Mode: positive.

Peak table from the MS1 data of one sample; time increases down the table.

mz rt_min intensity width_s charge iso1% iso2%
581.297 11.50 2.3e1 5 - - -
117.956 11.50 1.0e1 2 - - -
423.265 11.50 8.1e0 3 - - -
597.321 11.52 3.9e1 6 - - -
540.255 11.52 9.7e0 2 - - -
619.266 11.53 2.2e1 4 - - -
293.209 11.53 1.0e1 5 - - -
470.250 11.53 2.6e1 6 - - -
569.249 11.54 2.8e1 10 - - -
544.289 11.56 1.3e1 3 - - -
111.522 11.57 2.4e1 28 - - -
982.571 11.57 1.0e1 4 - - -
100.015 11.57 9.1e0 4 - - -
186.963 11.58 3.1e1 8 - - -
169.971 11.58 8.1e0 4 - - -
480.305 11.59 3.1e1 5 - - -
184.989 11.59 2.5e1 20 - - -
154.985 11.59 1.4e1 6 - - -
992.632 11.59 1.1e1 3 - - -
410.194 11.59 8.1e0 5 - - -
533.356 11.60 1.7e1 3 - - -
287.636 11.60 1.5e1 7 - - -
508.288 11.61 1.2e1 3 - - -
278.628 11.61 9.1e0 5 - - -
467.133 11.61 8.1e0 5 - - -
653.220 11.62 9.1e0 5 - - -
335.152 11.63 6.2e0 5 - - -
569.231 11.64 1.8e1 5 - - -
403.159 11.64 8.1e0 7 - - -
527.249 11.64 2.5e1 5 - - -
101.070 11.64 9.1e0 10 - - -
573.238 11.64 9.1e0 4 - - -
539.294 11.65 1.3e1 8 - - -
288.643 11.65 1.0e1 4 - - -
100.015 11.66 1.0e1 6 - - -
633.214 11.67 1.3e1 4 - - -
619.281 11.67 1.3e1 4 - - -
186.973 11.68 2.4e1 5 - - -
140.999 11.68 1.8e1 5 - - -
532.356 11.69 3.3e1 6 - - -
497.319 11.69 2.3e1 4 - - -
338.281 11.69 1.6e1 4 - - -
262.220 11.69 9.1e0 8 - - -
489.265 11.70 5.4e1 10 - - -
113.965 11.70 3.6e1 7 - - -
128.954 11.72 2.0e1 5 - - -
158.963 11.73 4.9e1 11 - - -
143.962 11.73 2.0e1 5 - - -
125.969 11.73 9.1e0 3 - - -
497.337 11.75 3.8e1 8 - - -
113.968 11.75 3.5e1 8 - - -
111.982 11.75 1.6e1 8 - - -
309.220 11.75 1.2e1 7 - - -
433.236 11.75 4.7e1 4 - - -
113.019 11.75 1.4e1 3 - - -
101.073 11.77 1.3e1 4 - - -
158.007 11.77 1.2e1 3 - - -
184.990 11.78 3.3e1 8 - - -
309.207 11.80 1.5e1 6 - - -
415.232 11.80 2.0e1 5 - - -
101.068 11.80 7.9e0 4 - - -
111.984 11.80 6.7e0 4 - - -
113.015 11.81 1.9e1 5 - - -
338.285 11.81 1.6e1 5 - - -
111.521 11.82 3.5e1 25 - - -
130.968 11.82 2.0e1 4 - - -
616.461 11.82 1.6e1 4 - - -
178.992 11.82 8.1e0 5 - - -
597.311 11.83 2.8e1 7 - - -
140.955 11.83 9.3e0 8 - - -
100.015 11.84 1.0e1 5 - - -
498.411 11.85 3.0e1 3 - - -
572.445 11.86 4.2e1 5 - - -
115.971 11.86 1.9e1 8 - - -
159.967 11.86 1.0e1 5 - - -
975.506 11.86 7.1e0 4 - - -
489.279 11.88 3.7e1 4 - - -
186.983 11.88 2.6e1 5 - - -
533.377 11.88 2.3e1 9 - - -
507.271 11.88 2.2e1 3 - - -
112.518 11.88 1.7e1 28 - - -
223.989 11.88 1.4e1 11 - - -
279.239 11.89 4.9e1 7 - - -
130.969 11.89 2.1e1 12 - - -
159.967 11.89 1.0e1 5 - - -
142.997 11.89 7.1e0 4 - - -
184.994 11.90 2.5e1 3 - - -
498.406 11.91 4.1e1 3 - - -
350.308 11.91 9.1e0 6 - - -
112.958 11.91 8.1e0 5 - - -
313.243 11.91 5.3e1 5 - - -
279.234 11.91 3.7e1 6 - - -
158.002 11.91 1.5e1 5 - - -
446.315 11.92 2.6e1 3 - - -
322.300 11.92 2.1e1 8 - - -
459.335 11.94 2.2e1 5 - - -
425.377 11.94 2.0e1 3 - - -
523.277 11.94 1.6e1 6 - - -
489.149 11.94 1.3e1 10 - - -
534.383 11.94 8.1e0 4 - - -
